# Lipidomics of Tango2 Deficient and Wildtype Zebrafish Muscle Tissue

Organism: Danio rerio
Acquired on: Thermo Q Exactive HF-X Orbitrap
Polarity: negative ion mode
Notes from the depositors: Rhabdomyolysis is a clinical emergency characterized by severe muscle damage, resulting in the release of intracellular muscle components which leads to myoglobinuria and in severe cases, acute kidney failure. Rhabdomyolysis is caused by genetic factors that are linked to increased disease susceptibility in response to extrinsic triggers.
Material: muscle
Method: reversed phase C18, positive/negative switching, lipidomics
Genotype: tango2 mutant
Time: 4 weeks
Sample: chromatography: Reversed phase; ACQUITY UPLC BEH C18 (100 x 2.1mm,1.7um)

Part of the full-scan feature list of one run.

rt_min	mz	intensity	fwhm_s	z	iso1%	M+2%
9.16	756.484	9.3e5	23	-	-	-
9.16	1528.042	6.9e5	9	1	98	102
9.16	279.233	6.8e5	8	-	-	-
9.16	942.589	6.7e5	5	-	-	-
9.16	1550.026	4.1e5	5	-	-	-
9.18	1542.058	2.6e6	9	1	96	-
9.18	1592.076	2.5e6	14	-	-	-
9.18	1524.012	1.3e6	5	1	88	-
9.18	383.354	8.2e5	5	-	-	-
9.18	796.553	5.5e5	5	-	-	-
9.18	695.468	5.1e5	9	-	-	-
9.18	910.144	4.5e5	14	-	-	-
9.18	726.643	3.7e5	17	-	-	-
9.18	247.000	3.5e5	8	-	-	-
9.21	1566.059	1.9e6	10	1	92	-
9.21	868.574	1.5e6	6	1	51	-
9.21	1492.040	1.0e6	9	-	-	-
9.21	872.539	8.9e5	14	-	-	-
9.21	1490.026	8.4e5	8	-	-	-
9.21	1504.042	6.2e5	8	-	-	-
9.21	651.056	5.8e5	47	-	-	-
9.21	231.064	5.6e5	22	-	-	-
9.21	819.080	4.5e5	16	-	-	-
9.21	780.554	4.2e5	9	-	-	-
9.23	721.483	2.5e6	6	1	54	-
9.23	816.520	1.7e6	9	-	-	-
9.23	1637.070	1.5e6	9	1	102	-
9.23	748.530	1.4e6	9	-	-	-
9.23	840.577	1.3e6	6	-	-	-
9.23	757.506	9.4e5	17	-	-	-
9.23	1519.051	6.9e5	5	-	-	-
9.25	1580.090	2.2e6	17	1	98	-
9.25	747.499	2.0e6	8	-	-	-
9.25	815.524	1.1e6	10	-	-	-
9.27	733.553	2.8e6	9	1	50	-
9.27	910.555	2.8e6	13	1	31	-
9.27	1616.076	2.6e6	7	1	87	-
9.27	1642.094	2.3e6	16	1	102	73
9.27	1593.082	2.0e6	14	-	-	-
9.27	719.467	1.4e6	14	1	53	-
9.27	762.534	1.3e6	7	-	-	-
9.27	892.535	1.3e6	8	1	90	-
9.27	1587.055	8.3e5	8	-	-	-
9.27	1668.112	7.9e5	9	1	105	67
9.27	1675.095	5.6e5	10	-	-	-
9.27	1586.049	5.2e5	9	-	-	-
9.29	1689.101	1.8e6	8	1	83	54
9.29	840.534	1.7e6	9	-	-	-
9.29	301.218	1.4e6	9	-	-	-
9.29	716.525	1.2e6	9	-	-	-
9.31	1656.127	3.2e6	8	1	106	-
9.31	870.569	2.6e6	7	1	45	-
9.31	841.536	2.2e6	13	1	45	-
9.31	1613.069	9.3e5	9	-	-	-
9.31	1621.097	7.8e5	8	1	91	-
9.31	309.174	4.2e5	23	-	-	-
9.33	1618.092	2.2e6	15	1	98	-
9.33	725.643	7.1e5	8	-	-	-
9.33	236.996	6.3e5	15	-	-	-
9.33	521.021	4.1e5	17	-	-	-
9.36	926.595	2.7e6	12	1	51	-
9.36	718.484	2.2e6	8	-	-	-
9.36	605.553	1.0e6	25	-	-	-
9.36	279.233	8.8e5	10	-	-	-
9.36	1597.085	7.4e5	8	-	-	-
9.38	769.504	3.3e6	6	-	-	-
9.38	723.499	2.6e6	10	-	-	-
9.38	795.520	2.3e6	8	-	-	-
9.38	719.491	2.2e6	6	1	55	-
9.38	409.369	1.7e6	8	-	-	-
9.38	1153.725	1.1e6	5	1	74	-
9.38	888.579	9.3e5	6	-	-	-
9.38	796.555	6.2e5	5	-	-	-
9.38	431.013	4.6e5	23	-	-	-
9.40	1615.081	2.2e6	8	-	-	-
9.40	817.533	2.0e6	10	-	-	-
9.40	218.877	1.9e6	9	-	-	-
9.40	818.534	1.7e6	10	-	-	-
9.40	697.483	1.5e6	6	-	-	-
9.40	1589.066	1.4e6	10	1	86	-
9.40	849.566	1.3e6	9	-	-	-
9.40	1651.107	1.1e6	9	-	-	-
9.40	921.553	1.0e6	13	1	71	-
9.40	792.515	1.0e6	12	-	-	-
9.40	695.467	9.8e5	32	-	-	-
9.40	742.475	9.4e5	5	-	-	-
9.40	623.563	8.6e5	10	-	-	-
9.40	686.478	7.5e5	17	-	-	-
9.40	1600.100	7.3e5	8	-	-	-
9.42	860.582	1.7e6	8	1	73	-
9.42	868.540	1.6e6	10	1	48	-
9.42	703.513	1.2e6	9	-	-	-
9.42	1573.088	1.1e6	9	-	-	-
9.42	800.143	8.6e5	5	-	-	-
9.42	1625.097	7.1e5	8	-	-	-
9.42	391.001	4.1e5	9	-	-	-
9.44	830.537	2.7e6	8	1	64	-
9.44	277.218	2.1e6	8	-	-	-
9.44	1530.062	8.8e5	12	1	111	-
9.44	1677.112	8.7e5	17	1	108	-
9.44	768.490	8.4e5	10	-	-	-
9.46	816.530	2.8e6	9	-	-	-
9.46	902.594	2.7e6	10	1	64	-
9.46	1492.042	2.3e6	8	1	84	-
9.46	893.558	1.7e6	6	-	-	-
9.46	894.550	1.6e6	10	-	-	-
9.46	842.575	1.2e6	8	-	-	-
9.46	1650.103	1.1e6	10	-	-	-
9.46	1599.101	9.6e5	9	-	-	-
9.46	467.447	9.4e5	9	-	-	-
9.46	844.557	9.3e5	10	-	-	-
9.46	827.007	7.6e5	6	-	-	-
9.46	579.053	7.5e5	22	-	-	-
9.46	1013.498	5.9e5	6	-	-	-
9.49	952.610	2.5e6	8	1	60	-
9.49	1639.084	2.1e6	8	1	95	95
9.49	1506.057	8.7e5	9	-	-	-
9.49	607.568	7.6e5	9	-	-	-
9.49	347.012	5.7e5	12	-	-	-
9.51	830.498	1.4e6	5	-	-	-
9.51	1620.103	1.3e6	26	-	-	-
9.51	301.217	9.8e5	8	-	-	-
9.53	473.283	1.7e6	21	-	-	-
9.53	1716.117	1.0e6	5	-	-	-
9.53	383.354	9.5e5	9	-	-	-
9.55	1689.101	2.9e6	6	1	109	84
9.55	1542.058	2.6e6	8	1	102	-
9.55	806.572	2.1e6	6	1	39	-
9.57	1750.165	2.6e6	5	-	-	-
9.57	619.569	2.0e6	9	-	-	-
9.57	1553.075	7.5e5	6	-	-	-
9.59	1670.137	1.6e6	11	1	93	-
9.59	1576.075	1.4e6	5	1	141	90
9.59	1673.129	1.2e6	6	-	-	-
9.61	327.234	3.3e6	8	-	-	-
9.61	1692.114	1.6e6	9	-	-	-
9.61	480.310	1.3e6	5	-	-	-
9.61	1598.101	8.0e5	22	-	-	-
9.63	918.552	2.8e6	8	1	55	-
9.66	1620.121	2.6e6	12	1	96	-
9.66	729.529	2.1e6	29	1	42	-
9.66	893.570	1.5e6	11	-	-	-
9.66	1623.125	1.2e6	11	-	-	-
9.68	277.218	3.3e6	6	-	-	-
9.68	857.520	3.3e6	9	-	-	-
9.68	486.281	2.3e6	6	-	-	-
9.68	881.519	1.6e6	6	-	-	-
9.68	525.241	1.5e6	5	-	-	-
9.68	794.502	1.1e6	6	-	-	-
9.68	637.580	9.4e5	11	-	-	-
9.68	621.584	8.7e5	16	-	-	-
9.68	435.385	8.1e5	6	-	-	-
9.70	925.445	3.3e6	5	-	-	-
9.70	878.505	3.3e6	7	-	-	-
9.70	786.512	3.0e6	6	-	-	-
9.70	485.274	2.9e6	6	-	-	-
9.70	531.239	2.8e6	6	-	-	-
9.70	293.180	2.6e6	7	-	-	-
9.70	353.201	2.4e6	6	-	-	-
9.70	281.249	2.4e6	6	-	-	-
9.70	309.174	2.2e6	6	-	-	-
9.70	1478.028	2.1e6	6	1	84	-
9.70	836.528	2.0e6	6	-	-	-
9.70	716.570	1.8e6	9	-	-	-
9.70	1482.065	1.7e6	6	-	-	-
9.70	721.585	1.7e6	7	-	-	-
9.70	397.227	1.6e6	5	-	-	-
9.70	557.231	1.4e6	5	-	-	-
9.70	880.513	1.4e6	10	-	-	-
9.70	325.185	1.4e6	5	-	-	-
9.72	1508.072	2.9e6	6	1	124	-
9.72	735.584	2.0e6	6	1	60	-
9.72	746.609	1.6e6	9	-	-	-
9.72	311.169	1.2e6	6	-	-	-
9.74	835.473	2.8e6	4	-	-	-
9.78	711.546	1.5e6	5	-	-	-
9.78	771.566	9.8e5	9	-	-	-
9.78	550.530	9.6e5	6	-	-	-
9.78	1502.029	7.9e5	9	-	-	-
9.82	935.569	3.4e6	7	1	58	-
9.82	1530.081	2.5e6	5	1	43	-
9.82	946.619	2.0e6	5	-	-	-
9.82	563.542	1.9e6	7	1	56	-
9.82	949.444	1.6e6	6	1	80	-
9.82	1556.082	1.4e6	6	1	61	-
9.82	721.483	1.4e6	7	-	-	-
9.82	745.613	8.6e5	11	-	-	-
9.82	861.589	8.2e5	5	-	-	-
9.82	459.152	7.0e5	7	-	-	-
9.82	1615.086	6.9e5	7	-	-	-
9.82	581.054	5.9e5	6	-	-	-
9.84	1532.075	3.2e6	9	1	90	-
9.84	1569.075	1.5e6	6	-	-	-
9.84	1507.062	1.4e6	5	-	-	-
9.84	749.517	1.2e6	9	-	-	-
9.84	862.438	1.2e6	9	-	-	-
9.84	678.612	5.7e5	6	-	-	-
9.86	746.579	2.5e6	9	-	-	-
9.86	508.475	2.3e6	6	-	-	-
9.86	759.519	1.8e6	17	-	-	-
9.86	554.480	1.6e6	6	-	-	-
9.86	761.517	1.2e6	6	-	-	-
9.86	452.279	1.2e6	5	-	-	-
9.86	863.520	1.1e6	11	-	-	-
9.88	218.873	2.9e6	6	-	-	-
9.88	1634.140	2.0e6	10	1	133	-
9.88	733.483	1.1e6	7	-	-	-
9.88	478.295	8.0e5	7	-	-	-
9.88	677.610	6.4e5	17	-	-	-
9.88	579.053	5.1e5	16	-	-	-
9.90	1646.140	2.6e6	5	1	112	-
9.90	1672.156	2.4e6	6	1	114	-
9.90	1508.092	1.7e6	11	1	126	-
9.90	870.590	1.6e6	10	-	-	-
9.90	1660.157	1.5e6	7	-	-	-
9.90	1684.157	1.3e6	5	-	-	-
9.90	1045.865	1.2e6	7	-	-	-
9.90	838.087	9.0e5	17	-	-	-
9.92	1555.152	3.3e6	5	1	97	-
9.92	860.615	3.2e6	5	1	59	-
9.92	1007.900	2.3e6	11	1	61	29
9.92	1540.070	1.6e6	4	-	-	-
9.92	737.541	1.3e6	6	1	75	-
9.92	845.078	1.1e6	54	-	-	-
9.92	848.585	9.7e5	5	-	-	-
9.94	688.495	2.8e6	9	1	50	-
9.94	1017.840	2.3e6	10	1	90	59
9.94	1453.062	2.0e6	5	-	-	-
9.94	593.553	1.4e6	6	-	-	-
9.94	1449.084	1.4e6	5	-	-	-
9.94	1452.049	1.3e6	6	-	-	-
9.94	796.516	9.7e5	10	-	-	-
9.94	899.561	8.3e5	9	-	-	-
9.96	1505.136	3.4e6	7	1	89	45
9.96	1478.065	2.8e6	7	-	-	-
9.96	760.559	2.5e6	6	-	-	-
9.96	869.558	1.9e6	7	-	-	-
9.96	666.511	1.7e6	19	-	-	-
9.96	1504.080	1.4e6	7	-	-	-
9.96	997.872	1.1e6	7	-	-	-
9.96	1518.121	1.1e6	6	1	113	-
9.96	734.516	9.2e5	6	-	-	-
9.98	1540.205	1.8e6	5	1	75	-
9.98	1044.861	1.5e6	9	-	-	-
9.98	1566.089	1.2e6	22	-	-	-
10.01	794.533	2.3e6	7	-	-	-
10.01	327.005	6.5e5	22	-	-	-
10.03	870.550	2.5e6	9	1	46	-
10.03	819.550	2.3e6	6	-	-	-
10.03	697.483	2.0e6	10	-	-	-
10.03	891.598	2.0e6	17	-	-	-
10.03	480.310	1.0e6	5	-	-	-
10.05	279.233	3.2e6	9	-	-	-
10.05	1649.160	3.1e6	6	-	-	-
10.05	725.515	2.6e6	9	-	-	-
10.05	255.233	2.2e6	7	-	-	-
10.05	1648.157	1.9e6	9	-	-	-
10.05	858.567	1.4e6	5	-	-	-
10.07	281.249	1.4e6	11	-	-	-
10.07	821.519	1.3e6	10	-	-	-
10.07	845.565	9.0e5	6	-	-	-
10.07	648.045	8.6e5	15	-	-	-
10.09	1511.098	1.4e6	16	-	-	-
10.09	820.553	1.3e6	7	-	-	-
10.09	770.508	1.1e6	14	-	-	-
10.09	1605.106	1.0e6	9	-	-	-
10.11	824.585	3.4e6	7	1	37	-
10.11	1678.140	2.2e6	5	-	-	-
10.11	1721.091	1.9e6	5	1	95	-
10.11	696.499	1.8e6	7	-	-	-
10.11	782.537	1.6e6	10	-	-	-
10.11	756.522	1.4e6	7	-	-	-
10.11	1625.162	7.9e5	14	-	-	-
10.13	904.612	2.9e6	9	1	52	-
10.13	1568.115	2.8e6	6	1	110	-
10.13	779.540	1.9e6	21	-	-	-
10.13	1485.081	1.3e6	11	-	-	-
10.13	1694.138	1.3e6	5	1	82	-
10.13	303.233	1.1e6	9	-	-	-
10.15	1644.149	3.2e6	5	-	-	-
10.15	946.622	3.1e6	5	1	53	-
10.15	1626.113	2.7e6	5	1	96	-
10.15	1584.118	2.4e6	7	1	110	-
10.15	1599.136	2.4e6	10	-	-	-
10.15	1646.166	1.9e6	5	-	-	-
10.15	844.590	1.1e6	7	-	-	-
10.17	1636.158	2.2e6	15	1	116	89
10.17	750.533	2.2e6	7	-	-	-
10.17	1660.161	2.1e6	6	1	83	-
10.17	1540.113	2.0e6	17	-	-	-
10.17	1538.107	1.5e6	11	-	-	-
10.17	807.578	1.3e6	10	-	-	-
10.17	922.622	8.8e5	5	-	-	-
10.19	890.594	3.3e6	7	-	-	-
10.19	1642.113	2.7e6	9	-	-	-
10.19	856.515	1.7e6	17	-	-	-
10.19	1447.083	1.2e6	7	1	84	-
10.19	623.540	1.1e6	5	-	-	-
10.19	1552.134	7.8e5	15	-	-	-
10.21	797.539	2.9e6	7	1	74	44
10.21	1582.129	2.2e6	9	-	-	-
10.21	1464.108	1.5e6	6	-	-	-
10.21	758.502	8.6e5	15	-	-	-
10.21	730.621	6.8e5	7	-	-	-
10.21	236.996	5.4e5	9	-	-	-
10.23	923.569	2.6e6	6	-	-	-
10.23	798.576	1.8e6	10	-	-	-
10.23	649.555	1.4e6	6	-	-	-
10.23	647.601	1.1e6	16	-	-	-
10.23	1480.072	1.1e6	22	-	-	-
10.23	1476.097	9.2e5	7	-	-	-
10.23	293.180	8.7e5	12	-	-	-
10.23	306.999	6.6e5	28	-	-	-
10.25	814.503	2.2e6	7	1	45	-
10.25	436.284	2.2e6	6	-	-	-
10.25	1481.114	2.1e6	5	-	-	-
10.25	1477.108	1.7e6	10	-	-	-
10.25	1278.063	1.5e6	5	-	-	-
10.25	462.300	1.4e6	9	-	-	-
10.25	933.454	1.2e6	10	-	-	-
10.25	1639.174	1.2e6	13	-	-	-
10.25	824.546	1.1e6	21	-	-	-
10.25	690.510	1.1e6	13	-	-	-
10.25	418.273	1.1e6	6	-	-	-
10.25	1472.078	9.4e5	7	1	134	-
10.25	775.579	6.8e5	5	-	-	-
10.27	592.530	2.7e6	7	-	-	-
10.27	848.585	1.3e6	7	-	-	-
10.27	563.543	6.5e5	14	-	-	-
10.27	783.505	5.2e5	16	-	-	-
10.27	309.174	5.1e5	12	-	-	-
10.29	1562.131	3.1e6	11	1	98	50
10.29	1460.077	2.7e6	5	1	95	-
10.29	266.249	2.5e6	7	-	-	-
10.29	1602.165	1.7e6	5	-	-	-
10.29	481.513	1.6e6	6	-	-	-
10.29	796.603	1.6e6	5	-	-	-
10.29	279.233	1.4e6	9	-	-	-
10.29	497.508	1.0e6	6	-	-	-
10.29	564.505	8.4e5	5	-	-	-
10.31	1544.106	1.7e6	11	1	103	91
10.31	499.524	1.2e6	6	-	-	-
10.31	769.503	1.1e6	10	-	-	-
10.31	937.583	8.9e5	6	-	-	-
10.31	581.054	6.1e5	30	-	-	-
10.33	1606.121	1.4e6	15	1	122	-
10.33	1506.070	1.4e6	11	1	95	-
10.33	1589.152	1.3e6	11	-	-	-
10.33	665.611	1.2e6	9	-	-	-
10.33	857.519	1.2e6	11	-	-	-
10.35	951.462	1.1e6	5	-	-	-
10.35	883.537	8.0e5	5	-	-	-
10.35	1484.078	6.1e5	5	1	113	-
10.38	832.515	3.2e6	8	1	60	-
10.38	736.555	2.3e6	5	-	-	-
10.38	1533.111	2.2e6	8	-	-	-
10.38	677.436	1.9e6	5	-	-	-
10.38	473.284	1.7e6	12	-	-	-
10.38	1482.110	1.6e6	5	-	-	-
10.38	1570.125	1.6e6	6	1	80	-
10.38	1515.064	1.5e6	6	-	-	-
10.38	1604.129	1.2e6	6	-	-	-
10.38	710.517	1.2e6	19	-	-	-
10.38	1541.086	1.2e6	5	-	-	-
10.38	649.615	1.1e6	14	-	-	-
10.38	764.911	1.0e6	5	-	-	-
10.38	229.009	4.9e5	17	-	-	-
10.40	779.582	2.3e6	5	-	-	-
10.40	676.530	1.9e6	5	-	-	-
10.40	1559.128	1.8e6	11	-	-	-
10.40	892.611	1.4e6	6	-	-	-
10.40	864.618	1.1e6	5	-	-	-
10.40	723.498	1.1e6	5	-	-	-
10.40	663.631	1.0e6	5	-	-	-
10.42	762.569	3.2e6	10	1	42	-
10.42	552.502	2.9e6	6	-	-	-
10.42	218.864	2.2e6	12	-	-	-
10.42	661.617	1.8e6	9	1	48	-
10.42	329.249	8.5e5	11	-	-	-
10.42	858.529	6.6e5	5	-	-	-
10.44	1668.126	3.2e6	7	1	91	62
10.44	702.546	2.2e6	11	1	35	-
10.44	1663.178	1.6e6	5	-	-	-
10.44	786.569	1.1e6	9	-	-	-
10.44	1645.133	1.0e6	5	-	-	-
10.44	1637.160	9.8e5	7	1	104	79
10.44	1065.529	9.3e5	5	1	69	-
10.44	1676.188	9.2e5	5	-	-	-
10.44	327.006	6.3e5	14	-	-	-
10.46	895.585	2.5e6	6	1	50	35
10.46	700.575	2.3e6	6	-	-	-
10.46	946.582	2.2e6	7	1	62	-
10.46	930.611	1.1e6	9	-	-	-
10.46	1587.130	1.1e6	10	-	-	-
10.46	1686.188	6.2e5	6	-	-	-
10.48	1582.124	3.1e6	10	1	79	71
10.48	746.581	1.8e6	6	-	-	-
10.48	1689.196	1.6e6	5	-	-	-
10.48	1608.132	1.3e6	20	1	98	65
10.48	411.385	6.8e5	10	-	-	-
